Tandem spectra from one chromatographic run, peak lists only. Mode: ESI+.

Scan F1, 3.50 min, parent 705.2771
strong (>30%): 181.0504 343.1054 365.1365
medium (5-30%): 117.0736 120.0824 149.0688 155.0694 159.1180 161.0925 177.0939 182.0538 199.0625 227.1348 252.1539 328.2107 365.1868 366.1428 371.2271 395.2386 407.0569 547.3464 651.2328

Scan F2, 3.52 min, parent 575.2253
strong (>30%): 365.1382
medium (5-30%): 87.0480 111.0889 123.0833 124.0909 150.1582 154.0661 166.8092 186.1401 195.1421 203.1082 233.0783 243.1649 261.1095 304.0227 337.1035 338.1112 366.1443 429.1202 519.3135 559.3047 567.8163

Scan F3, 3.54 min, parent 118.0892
strong (>30%): 118.0890
medium (5-30%): 83.0537 89.0608 95.9444

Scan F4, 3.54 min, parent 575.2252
strong (>30%): 337.1072 365.1378
medium (5-30%): 149.0607 211.1327 215.0209 216.2411 233.0815 238.0545 249.0358 253.1242 261.1104 263.1199 265.1474 268.0995 322.0746 328.1643 338.1185 366.1435 367.2115 376.2350 486.3152 514.1851

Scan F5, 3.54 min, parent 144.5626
strong (>30%): 81.0728 93.0727 100.0809 105.0389

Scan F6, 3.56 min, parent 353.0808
strong (>30%): 97.0299 111.0804 135.1185 151.0779 179.0650 189.0670 207.1328 208.0646 219.1798 247.0943 252.0782 288.9868 318.2400 334.1527 351.1765 351.2198 351.2664 353.0825
medium (5-30%): 95.0487 106.9791 107.1436 319.1947

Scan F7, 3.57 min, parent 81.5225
strong (>30%): 79.0193

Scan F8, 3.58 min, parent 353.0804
strong (>30%): 351.2151
medium (5-30%): 125.1182 139.0752 145.1054 147.0418 171.0176 183.0960 191.0208 194.1574 201.0565 227.1438 229.1585 234.1658 242.0952 257.2042 267.0538 273.1800 290.0827 294.1699 295.0468 333.2791 353.0787

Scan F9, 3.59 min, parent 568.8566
strong (>30%): 125.0070 133.0910 133.1078 177.1131 184.0742 221.1453 282.2009 354.1807 359.1418 397.2527 552.3368 567.3195
medium (5-30%): 174.0858 177.1363 230.1677 281.0790 303.1290 327.2175 356.1363 357.1837 535.7907 566.8500

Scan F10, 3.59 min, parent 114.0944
strong (>30%): 90.9883 114.0940
medium (5-30%): 94.9944 95.0875 97.1121

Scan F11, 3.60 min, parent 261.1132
strong (>30%): 96.0923 109.1052 133.1042 155.1115 165.0653 165.1062 169.1252 191.1390 197.0798 221.1133 225.1542 261.1112
medium (5-30%): 79.0592 81.0727 129.0555 145.1246 167.1071 177.1310 189.1271 227.1611 228.1576 245.1420

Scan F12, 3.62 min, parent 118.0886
strong (>30%): 118.0888
medium (5-30%): 90.0539 99.0829

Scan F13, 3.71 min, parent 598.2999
strong (>30%): 184.0761 598.2980
medium (5-30%): 99.0454 111.0469 135.0838 151.1096 185.0433 192.0498 197.1298 209.0659 217.0249 221.0466 283.1527 287.0605 308.1786 337.1096 387.1721 389.0506 390.1955 407.0591 550.3411 595.1758

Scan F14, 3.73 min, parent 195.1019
strong (>30%): 151.1073 169.1227 195.1007
medium (5-30%): 93.0707 105.0327 107.0922 110.0250 111.0491 113.9630 125.0605 135.1209 136.0908 151.0437 155.0151 171.0359 178.0901
weak (<5%): 128.9223

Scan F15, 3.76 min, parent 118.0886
strong (>30%): 118.0893
medium (5-30%): 83.5980 97.5692

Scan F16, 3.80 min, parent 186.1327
strong (>30%): 105.0327 123.0843 127.0960 128.1025 131.0344 145.0168 153.0191 163.1177 167.1122 167.1353 170.0587 186.1348
medium (5-30%): 89.0419 107.0922 123.1140 139.0330 145.1065 149.1367 164.1217 168.1107 169.0931 181.1618

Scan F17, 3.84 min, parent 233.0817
strong (>30%): 233.0825
medium (5-30%): 168.9651 209.0638 216.1065
weak (<5%): 85.9517 91.0566 105.0392 109.0991 119.0891 144.1111 151.0291 160.9970 162.8459 190.0661 190.1264 192.9491 199.1389 202.1066 207.1768 215.1331 221.0704 230.7473

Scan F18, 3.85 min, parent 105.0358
strong (>30%): 92.0190 105.0380
medium (5-30%): 81.0173

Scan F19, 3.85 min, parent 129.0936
strong (>30%): 129.0931
medium (5-30%): 81.0656 93.0727 105.0450

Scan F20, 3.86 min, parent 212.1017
strong (>30%): 105.0365 149.0626
medium (5-30%): 133.1020 135.1180 141.0964 150.0650
weak (<5%): 99.0830 106.0422 109.0700 114.0967 115.0768 119.0891 123.1185 125.0997 135.1671 175.1501 178.1671 180.0800 191.0842 193.1645 194.0551 212.1026

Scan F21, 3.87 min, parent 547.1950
strong (>30%): 337.1075
medium (5-30%): 233.0809 338.1100 339.1141
weak (<5%): 96.0611 165.0909 195.1393 211.1354 224.1222 226.1205 228.0737 231.1249 232.1687 261.1117 267.1595 307.1851 309.1602 335.8609 338.7686 350.2302 513.2745 516.1293

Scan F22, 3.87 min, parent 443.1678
strong (>30%): 233.0809 234.0812
medium (5-30%): 83.0500 85.0675 131.0892 132.1033 137.0944 149.0650 165.0552 194.1188 231.1049 235.0856 273.0695 283.1561 311.1942 334.0927 387.1436 391.1827 393.2732 410.2460 427.2590 441.2516

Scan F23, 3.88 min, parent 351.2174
strong (>30%): 351.2151
medium (5-30%): 107.0490 114.0330 133.1066 153.0881 161.0926 174.1646 183.1078 213.1273 220.0843 227.1949 235.2044 239.1229 255.1416 263.0651 263.1296 273.1532 291.1253 320.2006 334.1981 349.1617 349.2013

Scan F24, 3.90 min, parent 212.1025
strong (>30%): 105.0354 149.0625
medium (5-30%): 99.0462 106.0420 150.0629
weak (<5%): 78.0672 83.0517 85.8981 105.0713 119.0840 123.0786 125.0603 133.1005 135.1189 151.1143 171.1137 175.1526 190.0493 194.1213 197.0626 197.1128 201.1212

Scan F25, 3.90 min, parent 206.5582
strong (>30%): 105.0340 125.9902 130.0894 131.0548 143.9963 144.0130 148.0825 149.0978 161.0243 165.0958 166.9990 167.0812 195.0446 197.0124 204.0552
medium (5-30%): 99.0849 125.0958

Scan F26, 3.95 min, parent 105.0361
strong (>30%): 105.0359
medium (5-30%): 77.0414

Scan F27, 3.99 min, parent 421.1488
strong (>30%): 421.1498
medium (5-30%): 89.0625 107.0849 125.0136 155.1023 171.1449 181.0493 220.1163 222.1649 238.0325 261.1121 269.1740 280.1639 285.1033 293.1191 296.0991 300.0872 367.1958 387.1469 401.2361 405.1678 419.2417

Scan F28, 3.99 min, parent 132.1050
strong (>30%): 86.0984 132.1040
medium (5-30%): 97.9956 116.0819
weak (<5%): 114.0668

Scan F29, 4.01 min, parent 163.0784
strong (>30%): 105.0360 163.0781
weak (<5%): 91.0584 101.0016 106.0391

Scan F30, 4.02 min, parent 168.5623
strong (>30%): 93.0399 105.0342 106.0394 107.0874 115.0079 132.9574 133.0201 133.1018 153.1101 157.0485 159.0753 166.0627
medium (5-30%): 85.0729 101.0296 105.0734 123.1205 129.0960 149.9072 151.0753

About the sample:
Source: Homo sapiens
Instrument: maXis
Preparation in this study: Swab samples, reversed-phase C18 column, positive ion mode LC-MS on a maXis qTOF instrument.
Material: skin swab, foot
Method: C18 column, positive mode, maXis
Study: Surferbiome Morocco
